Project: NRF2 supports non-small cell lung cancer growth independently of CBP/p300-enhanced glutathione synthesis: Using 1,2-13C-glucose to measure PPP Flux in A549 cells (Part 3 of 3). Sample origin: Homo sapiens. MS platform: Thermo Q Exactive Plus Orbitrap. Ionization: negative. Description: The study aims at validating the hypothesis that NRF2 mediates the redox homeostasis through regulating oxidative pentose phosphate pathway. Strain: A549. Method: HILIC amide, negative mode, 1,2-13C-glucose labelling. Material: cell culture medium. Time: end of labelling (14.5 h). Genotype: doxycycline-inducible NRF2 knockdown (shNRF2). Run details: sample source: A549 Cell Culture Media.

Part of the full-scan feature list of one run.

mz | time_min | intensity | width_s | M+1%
278.001 | 1.29 | 2.1e5 | 6 | -
286.912 | 1.29 | 1.8e5 | 5 | -
209.934 | 1.29 | 9.8e4 | 7 | -
196.903 | 1.29 | 7.5e4 | 4 | -
87.007 | 1.30 | 5.3e5 | 4 | -
249.103 | 1.30 | 3.1e5 | 2 | -
173.957 | 1.30 | 1.2e5 | 6 | -
314.930 | 1.30 | 1.0e5 | 8 | -
401.302 | 1.30 | 7.9e4 | 5 | -
235.953 | 1.30 | 9.9e5 | 46 | -
61.019 | 1.30 | 1.6e5 | 4 | -
313.931 | 1.31 | 4.2e5 | 6 | -
116.024 | 1.31 | 1.6e5 | 30 | -
148.969 | 1.31 | 1.0e5 | 9 | -
125.899 | 1.31 | 8.4e4 | 3 | -
157.005 | 1.31 | 8.4e4 | 34 | -
96.968 | 1.31 | 7.1e4 | 8 | -
249.097 | 1.31 | 4.3e5 | 3 | -
119.975 | 1.31 | 2.1e5 | 15 | -
188.971 | 1.31 | 9.4e4 | 31 | -
173.045 | 1.31 | 1.0e5 | 4 | -
145.050 | 1.32 | 1.9e5 | 5 | -
135.044 | 1.32 | 8.9e4 | 5 | -
78.918 | 1.33 | 1.0e6 | 1 | -
273.883 | 1.33 | 7.4e4 | 15 | -
119.016 | 1.33 | 1.1e6 | 2 | -
157.050 | 1.34 | 1.5e5 | 10 | -
140.985 | 1.34 | 5.3e5 | 9 | -
348.960 | 1.35 | 1.0e5 | 4 | -
248.846 | 1.35 | 5.3e5 | 8 | -
252.884 | 1.35 | 4.1e5 | 4 | -
254.882 | 1.35 | 3.8e5 | 5 | -
116.971 | 1.35 | 1.0e5 | 6 | -
332.859 | 1.35 | 9.8e4 | 5 | -
140.918 | 1.35 | 9.2e4 | 3 | -
142.916 | 1.35 | 9.0e4 | 2 | -
330.862 | 1.35 | 7.6e4 | 5 | -
116.933 | 1.35 | 2.3e5 | 3 | -
213.783 | 1.35 | 1.4e5 | 5 | -
180.841 | 1.35 | 1.2e5 | 3 | -
165.894 | 1.36 | 4.8e5 | 4 | -
346.962 | 1.36 | 1.0e5 | 4 | -
114.018 | 1.36 | 1.0e5 | 10 | -
163.896 | 1.36 | 4.5e5 | 5 | -
213.825 | 1.36 | 2.7e5 | 6 | -
257.733 | 1.36 | 1.4e5 | 3 | -
178.843 | 1.36 | 1.3e5 | 5 | -
259.731 | 1.36 | 1.3e5 | 4 | -
211.786 | 1.36 | 7.6e4 | 5 | -
268.740 | 1.37 | 1.4e5 | 4 | -
169.849 | 1.37 | 8.5e4 | 4 | -
127.000 | 1.37 | 9.2e5 | 7 | -
215.824 | 1.37 | 2.5e5 | 6 | -
434.797 | 1.37 | 1.5e5 | 7 | -
178.814 | 1.37 | 1.4e5 | 5 | -
392.819 | 1.37 | 8.9e4 | 4 | -
294.931 | 1.37 | 8.1e4 | 4 | -
301.889 | 1.37 | 7.2e4 | 5 | -
270.252 | 1.37 | 6.9e4 | 2 | -
266.741 | 1.38 | 1.8e5 | 3 | -
438.794 | 1.38 | 1.3e5 | 7 | -
215.781 | 1.38 | 1.1e5 | 5 | -
398.034 | 1.38 | 7.8e4 | 4 | -
97.039 | 1.38 | 1.3e5 | 22 | -
436.796 | 1.38 | 2.9e5 | 8 | -
222.968 | 1.38 | 1.4e5 | 13 | -
365.268 | 1.38 | 8.7e4 | 5 | -
211.827 | 1.39 | 2.5e5 | 6 | -
62.003 | 1.39 | 1.2e5 | 4 | -
95.980 | 1.39 | 9.4e4 | 2 | -
146.907 | 1.40 | 1.8e5 | 2 | -
162.939 | 1.40 | 7.8e4 | 11 | -
130.991 | 1.41 | 8.5e5 | 9 | -
248.986 | 1.41 | 7.4e5 | 87 | -
248.985 | 1.42 | 7.3e5 | 132 | -
116.933 | 1.42 | 2.3e5 | 3 | -
248.990 | 1.42 | 3.0e5 | 80 | -
266.078 | 1.42 | 8.4e4 | 5 | -
227.092 | 1.43 | 1.4e5 | 6 | -
168.998 | 1.43 | 1.2e5 | 2 | -
228.160 | 1.43 | 2.7e5 | 11 | 12
135.970 | 1.44 | 1.1e6 | 20 | -
249.100 | 1.44 | 5.5e5 | 9 | -
72.992 | 1.44 | 4.1e5 | 17 | -
99.019 | 1.44 | 1.0e5 | 11 | -
130.991 | 1.45 | 8.8e5 | 2 | -
168.998 | 1.46 | 2.6e5 | 1 | -
122.024 | 1.46 | 1.4e5 | 7 | -
118.932 | 1.46 | 7.0e4 | 14 | -
168.998 | 1.47 | 2.7e5 | 5 | -
112.998 | 1.47 | 9.6e4 | 5 | -
179.037 | 1.47 | 7.7e5 | 37 | -
157.086 | 1.47 | 2.6e5 | 34 | -
127.000 | 1.48 | 9.5e5 | 7 | -
349.251 | 1.48 | 5.5e5 | 10 | 25
168.992 | 1.48 | 8.9e4 | 3 | -
100.003 | 1.49 | 2.5e5 | 17 | -
92.024 | 1.49 | 1.4e5 | 25 | -
145.086 | 1.49 | 9.5e4 | 9 | -
229.020 | 1.49 | 8.1e4 | 8 | -
248.847 | 1.50 | 5.5e5 | 10 | -
61.971 | 1.50 | 1.2e5 | 4 | -
379.252 | 1.50 | 8.7e4 | 11 | -
119.016 | 1.51 | 1.1e6 | 2 | -
111.080 | 1.51 | 1.1e5 | 9 | -
125.899 | 1.51 | 7.4e4 | 7 | -
127.039 | 1.52 | 1.1e5 | 10 | -
135.970 | 1.52 | 9.8e5 | 2 | 3
61.019 | 1.52 | 1.2e5 | 2 | -
266.078 | 1.53 | 8.7e4 | 5 | -
138.030 | 1.53 | 7.6e4 | 14 | -
248.998 | 1.53 | 1.3e5 | 5 | -
256.961 | 1.53 | 1.0e5 | 10 | -
248.944 | 1.53 | 9.3e4 | 2 | -
134.046 | 1.53 | 1.5e5 | 3 | -
229.050 | 1.53 | 7.3e4 | 3 | -
127.000 | 1.54 | 7.6e5 | 2 | -
249.096 | 1.54 | 3.1e5 | 2 | -
371.255 | 1.54 | 1.8e5 | 11 | -
450.359 | 1.54 | 1.5e5 | 5 | -
169.877 | 1.56 | 2.5e5 | 11 | -
422.328 | 1.56 | 2.1e5 | 4 | 23
185.003 | 1.56 | 1.6e5 | 7 | -
128.009 | 1.56 | 8.1e4 | 15 | -
249.970 | 1.56 | 7.6e5 | 138 | -
155.070 | 1.56 | 3.4e5 | 13 | 16
168.998 | 1.56 | 1.9e5 | 3 | -
160.935 | 1.56 | 1.5e5 | 5 | -
176.038 | 1.57 | 1.1e5 | 10 | -
137.023 | 1.57 | 8.4e4 | 5 | -
127.000 | 1.58 | 9.8e5 | 2 | -
109.040 | 1.58 | 3.2e5 | 22 | -
267.047 | 1.58 | 2.0e5 | 17 | -
210.025 | 1.58 | 1.6e5 | 6 | -
116.971 | 1.58 | 1.2e5 | 4 | -
305.010 | 1.58 | 8.3e4 | 4 | -
207.050 | 1.59 | 2.9e5 | 7 | 21
173.117 | 1.59 | 1.3e5 | 7 | -
183.006 | 1.59 | 3.2e5 | 6 | -
147.029 | 1.59 | 2.3e5 | 7 | -
129.018 | 1.59 | 1.4e5 | 9 | -
170.996 | 1.59 | 7.1e4 | 3 | -
130.991 | 1.60 | 9.6e5 | 9 | -
125.042 | 1.60 | 1.6e5 | 43 | -
211.170 | 1.60 | 8.9e4 | 8 | -
193.035 | 1.60 | 7.9e4 | 6 | -
171.138 | 1.61 | 3.7e5 | 122 | -
60.019 | 1.61 | 2.4e5 | 3 | -
240.036 | 1.61 | 1.6e5 | 9 | -
60.031 | 1.61 | 1.6e5 | 7 | -
240.028 | 1.61 | 9.3e4 | 8 | -
168.998 | 1.61 | 6.9e4 | 5 | -
75.007 | 1.61 | 3.6e5 | 30 | -
237.061 | 1.61 | 1.1e5 | 6 | -
248.842 | 1.62 | 2.9e5 | 2 | -
117.018 | 1.62 | 1.5e5 | 10 | -
175.107 | 1.62 | 1.5e5 | 7 | -
434.251 | 1.62 | 1.4e5 | 12 | -
248.948 | 1.62 | 1.2e5 | 10 | -
209.045 | 1.62 | 2.7e5 | 7 | -
125.899 | 1.62 | 7.9e4 | 4 | -
92.024 | 1.63 | 1.4e5 | 6 | -
121.943 | 1.63 | 1.3e5 | 13 | -
89.014 | 1.64 | 9.1e5 | 2 | -
177.040 | 1.64 | 2.0e5 | 21 | -
248.994 | 1.64 | 1.7e5 | 17 | -
136.025 | 1.64 | 8.3e4 | 9 | -
111.019 | 1.65 | 1.6e5 | 6 | -
136.990 | 1.66 | 1.9e5 | 40 | -
105.045 | 1.67 | 8.5e4 | 2 | -
169.877 | 1.67 | 2.3e5 | 4 | -
138.970 | 1.67 | 7.2e4 | 12 | -
147.976 | 1.67 | 7.2e4 | 7 | -
131.070 | 1.67 | 1.2e5 | 25 | -
185.081 | 1.67 | 1.1e5 | 8 | -
270.074 | 1.68 | 1.7e5 | 5 | -
203.026 | 1.68 | 8.6e4 | 5 | -
222.058 | 1.68 | 8.3e4 | 9 | -
171.873 | 1.68 | 1.1e5 | 9 | -
267.064 | 1.68 | 7.2e4 | 8 | -
200.016 | 1.68 | 6.9e4 | 4 | -
72.016 | 1.69 | 1.7e5 | 15 | -
381.882 | 1.69 | 5.0e5 | 36 | -
172.021 | 1.69 | 1.7e5 | 7 | -
174.996 | 1.69 | 1.6e5 | 6 | -
295.085 | 1.69 | 7.2e4 | 2 | -
216.027 | 1.69 | 7.1e4 | 8 | -
125.899 | 1.69 | 7.0e4 | 3 | -
241.108 | 1.70 | 1.0e5 | 9 | -
248.998 | 1.70 | 8.7e4 | 4 | -
88.011 | 1.70 | 6.6e5 | 16 | -
150.048 | 1.70 | 5.1e5 | 16 | -
248.944 | 1.70 | 7.6e4 | 3 | -
101.023 | 1.70 | 8.4e5 | 6 | -
248.843 | 1.70 | 3.3e5 | 2 | -
214.144 | 1.70 | 2.0e5 | 8 | -
193.069 | 1.70 | 9.4e4 | 6 | -
149.045 | 1.70 | 7.2e4 | 7 | -
268.094 | 1.70 | 7.0e4 | 2 | -
101.060 | 1.71 | 3.0e5 | 69 | -
132.922 | 1.71 | 1.3e5 | 24 | -
128.034 | 1.71 | 1.1e5 | 7 | -
215.023 | 1.72 | 1.1e6 | 16 | -
179.046 | 1.72 | 7.9e5 | 17 | -
192.066 | 1.72 | 6.1e5 | 8 | -
220.061 | 1.72 | 1.6e5 | 11 | -
298.060 | 1.72 | 8.0e4 | 33 | -
135.970 | 1.72 | 1.1e6 | 13 | -
217.020 | 1.72 | 3.9e5 | 16 | -
279.160 | 1.72 | 2.6e5 | 9 | -
131.034 | 1.72 | 1.1e5 | 10 | -
102.027 | 1.72 | 1.0e5 | 6 | -
86.032 | 1.73 | 2.5e5 | 16 | -
225.052 | 1.73 | 1.6e5 | 16 | -
184.084 | 1.73 | 1.3e5 | 12 | -
60.019 | 1.73 | 2.2e5 | 2 | -
113.023 | 1.73 | 1.9e5 | 16 | -
132.037 | 1.74 | 9.0e5 | 12 | 6
89.020 | 1.74 | 1.1e5 | 10 | -
118.055 | 1.74 | 1.2e5 | 12 | -
115.030 | 1.74 | 1.1e5 | 4 | -
127.947 | 1.74 | 7.1e4 | 8 | -
127.000 | 1.75 | 8.7e5 | 2 | -
90.026 | 1.75 | 2.5e5 | 16 | -
230.035 | 1.76 | 3.9e5 | 13 | -
179.958 | 1.76 | 7.2e4 | 4 | -
232.031 | 1.76 | 1.4e5 | 12 | -
213.982 | 1.77 | 1.9e5 | 21 | -
118.022 | 1.77 | 1.7e5 | 15 | -
257.054 | 1.77 | 7.4e5 | 12 | -
239.068 | 1.78 | 2.3e5 | 15 | -
128.045 | 1.78 | 7.5e4 | 8 | -
168.066 | 1.79 | 8.8e4 | 4 | -
184.009 | 1.79 | 7.0e4 | 8 | -
89.023 | 1.79 | 4.6e5 | 16 | -
248.948 | 1.80 | 1.2e5 | 7 | -
119.025 | 1.80 | 1.1e5 | 11 | -
255.047 | 1.80 | 7.1e4 | 10 | -
383.881 | 1.80 | 4.6e5 | 37 | -
249.002 | 1.80 | 9.4e4 | 3 | -
337.236 | 1.80 | 7.8e4 | 18 | -
235.072 | 1.80 | 7.2e4 | 8 | -
248.850 | 1.81 | 3.4e5 | 1 | -
249.100 | 1.81 | 5.5e5 | 20 | -
262.091 | 1.81 | 1.5e5 | 7 | -
143.020 | 1.81 | 8.3e4 | 2 | -
390.847 | 1.82 | 1.3e5 | 23 | -
248.944 | 1.82 | 7.9e4 | 2 | -
121.013 | 1.82 | 6.9e4 | 10 | -
117.018 | 1.82 | 1.4e5 | 18 | -
188.035 | 1.84 | 7.6e4 | 5 | -
132.037 | 1.84 | 7.8e5 | 4 | -
178.050 | 1.84 | 1.9e5 | 8 | -
159.102 | 1.84 | 1.4e5 | 6 | -
237.061 | 1.85 | 1.2e5 | 4 | -
71.013 | 1.85 | 3.1e5 | 19 | -
312.172 | 1.85 | 8.2e4 | 8 | -
125.899 | 1.85 | 7.3e4 | 3 | -
127.000 | 1.85 | 1.0e6 | 5 | -
248.952 | 1.85 | 1.6e5 | 22 | -
248.998 | 1.85 | 1.0e5 | 2 | -
135.970 | 1.86 | 1.1e6 | 6 | -
85.028 | 1.86 | 2.2e5 | 19 | -
351.221 | 1.86 | 1.2e5 | 16 | -
325.311 | 1.86 | 8.9e4 | 3 | -
207.050 | 1.86 | 8.1e4 | 4 | -
190.883 | 1.87 | 1.5e5 | 23 | -
180.041 | 1.87 | 7.0e4 | 3 | -
249.002 | 1.87 | 8.3e4 | 6 | -
339.904 | 1.88 | 2.5e5 | 65 | -
174.104 | 1.88 | 1.5e5 | 6 | -
147.029 | 1.88 | 1.5e5 | 10 | -
211.097 | 1.88 | 9.9e4 | 13 | -
120.056 | 1.88 | 6.9e4 | 9 | -
242.043 | 1.88 | 4.7e5 | 16 | -
261.134 | 1.88 | 1.5e5 | 8 | -
100.932 | 1.89 | 1.9e5 | 6 | -
86.023 | 1.89 | 1.6e5 | 27 | -
99.044 | 1.89 | 1.2e5 | 4 | -
251.059 | 1.89 | 8.2e4 | 16 | -
132.899 | 1.89 | 7.5e4 | 4 | -
114.933 | 1.89 | 5.0e5 | 6 | -
135.894 | 1.89 | 1.5e5 | 4 | -
99.925 | 1.89 | 1.5e5 | 4 | -
161.913 | 1.90 | 2.2e5 | 5 | -
167.023 | 1.90 | 8.5e4 | 3 | -
118.917 | 1.90 | 7.8e4 | 6 | -
117.928 | 1.90 | 1.1e6 | 7 | 8
159.938 | 1.90 | 1.6e5 | 4 | -
196.903 | 1.90 | 1.1e5 | 4 | -
294.983 | 1.90 | 1.0e5 | 11 | -
346.260 | 1.90 | 8.1e4 | 8 | -
134.894 | 1.91 | 1.2e6 | 5 | -
158.938 | 1.91 | 9.7e5 | 5 | 4
156.990 | 1.91 | 9.3e5 | 116 | -
248.846 | 1.91 | 5.0e5 | 8 | -
272.883 | 1.91 | 4.2e5 | 6 | -
136.891 | 1.91 | 3.8e5 | 4 | -
118.926 | 1.91 | 2.8e5 | 5 | -
146.907 | 1.91 | 1.7e5 | 4 | -
158.081 | 1.91 | 8.5e4 | 4 | -
223.046 | 1.91 | 9.0e4 | 10 | -
273.883 | 1.91 | 8.5e4 | 8 | -
201.905 | 1.91 | 8.3e4 | 7 | -
192.883 | 1.92 | 1.3e5 | 36 | -
266.078 | 1.92 | 9.1e4 | 6 | -
137.023 | 1.92 | 7.2e4 | 8 | -
122.035 | 1.92 | 7.0e4 | 15 | -
135.970 | 1.93 | 9.4e5 | 2 | -
137.009 | 1.93 | 1.0e5 | 10 | -
120.015 | 1.93 | 8.0e4 | 12 | -
392.847 | 1.93 | 1.6e5 | 23 | -
62.003 | 1.93 | 1.1e5 | 3 | -
287.984 | 1.93 | 8.5e4 | 11 | -
98.023 | 1.95 | 1.1e6 | 4 | -
116.971 | 1.95 | 8.2e4 | 2 | -
62.003 | 1.95 | 1.2e5 | 1 | -
85.998 | 1.95 | 2.2e5 | 30 | -
127.000 | 1.96 | 1.0e6 | 3 | -
238.135 | 1.96 | 4.7e5 | 4 | -
98.023 | 1.97 | 1.3e6 | 1 | -
379.252 | 1.97 | 8.6e4 | 6 | -
298.156 | 1.97 | 1.3e5 | 4 | -
131.060 | 1.97 | 1.2e5 | 5 | -
92.024 | 1.97 | 1.2e5 | 36 | -
61.971 | 1.97 | 1.1e5 | 3 | -
239.138 | 1.97 | 9.0e4 | 5 | -
256.961 | 1.97 | 8.8e4 | 10 | -
159.065 | 1.98 | 9.5e4 | 10 | -
148.906 | 1.98 | 7.9e4 | 13 | -
125.899 | 1.98 | 7.2e4 | 2 | -
281.983 | 1.98 | 7.1e4 | 6 | -
117.055 | 1.99 | 3.1e5 | 7 | -
232.925 | 1.99 | 2.1e5 | 18 | -
166.017 | 2.00 | 1.2e5 | 5 | -
143.990 | 2.00 | 9.5e4 | 15 | -
249.100 | 2.01 | 5.0e5 | 6 | -
258.046 | 2.01 | 4.3e5 | 14 | -
119.016 | 2.01 | 1.0e6 | 6 | -
127.000 | 2.01 | 9.2e5 | 5 | -
165.021 | 2.01 | 1.5e5 | 3 | -
262.989 | 2.01 | 8.9e4 | 9 | -
66.009 | 2.02 | 1.0e5 | 28 | -
136.990 | 2.03 | 1.6e5 | 9 | -
125.899 | 2.03 | 1.5e5 | 1 | -
236.953 | 2.03 | 5.7e5 | 2 | -
167.877 | 2.03 | 3.7e5 | 12 | -
116.933 | 2.03 | 2.3e5 | 33 | -
125.042 | 2.03 | 1.4e5 | 18 | -
169.877 | 2.04 | 2.5e5 | 22 | -
257.819 | 2.04 | 1.2e5 | 1 | -
215.876 | 2.04 | 7.6e4 | 1 | -
114.935 | 2.04 | 4.9e5 | 66 | -
213.879 | 2.04 | 1.7e5 | 1 | -
248.994 | 2.04 | 1.4e5 | 14 | -
144.040 | 2.04 | 1.2e5 | 2 | -
255.822 | 2.04 | 1.0e5 | 1 | -
185.045 | 2.04 | 7.6e4 | 8 | -
195.905 | 2.05 | 8.0e5 | 2 | -
121.943 | 2.05 | 2.3e5 | 3 | -
315.181 | 2.05 | 2.1e5 | 3 | -
187.046 | 2.05 | 1.7e5 | 3 | -
237.953 | 2.05 | 1.1e5 | 2 | -
132.899 | 2.05 | 1.0e6 | 2 | -
310.036 | 2.05 | 5.8e5 | 2 | 22
119.946 | 2.05 | 5.7e5 | 4 | -
431.229 | 2.05 | 5.4e5 | 2 | 23
176.038 | 2.05 | 3.7e5 | 2 | -
112.014 | 2.05 | 2.6e5 | 10 | -
230.034 | 2.05 | 1.9e5 | 3 | -
119.975 | 2.05 | 1.7e5 | 4 | -
373.102 | 2.05 | 1.6e5 | 3 | -
187.060 | 2.05 | 1.6e5 | 2 | -
61.019 | 2.05 | 1.6e5 | 7 | -
200.129 | 2.05 | 1.5e5 | 2 | -
302.092 | 2.05 | 1.3e5 | 2 | -
277.096 | 2.05 | 1.2e5 | 2 | -
172.829 | 2.05 | 1.2e5 | 5 | -
362.980 | 2.05 | 1.2e5 | 2 | -
242.103 | 2.05 | 1.2e5 | 2 | -
159.844 | 2.05 | 1.2e5 | 5 | -
186.077 | 2.05 | 1.1e5 | 3 | -
227.092 | 2.05 | 1.0e5 | 4 | -
442.142 | 2.05 | 1.0e5 | 5 | -
249.002 | 2.05 | 1.0e5 | 4 | -
329.153 | 2.05 | 9.4e4 | 4 | -
268.801 | 2.05 | 9.0e4 | 4 | -
265.038 | 2.05 | 8.8e4 | 2 | -
295.085 | 2.05 | 7.9e4 | 4 | -
329.064 | 2.05 | 7.9e4 | 4 | -
127.947 | 2.05 | 7.7e4 | 2 | -
212.033 | 2.05 | 7.6e4 | 2 | -
304.107 | 2.05 | 7.4e4 | 3 | -
159.905 | 2.06 | 2.8e5 | 3 | -
122.975 | 2.06 | 2.4e5 | 4 | -
278.975 | 2.06 | 2.0e5 | 2 | -
170.832 | 2.06 | 1.9e5 | 6 | -
228.028 | 2.06 | 1.9e5 | 4 | -
186.924 | 2.06 | 1.4e5 | 2 | -
129.990 | 2.06 | 1.2e5 | 2 | -
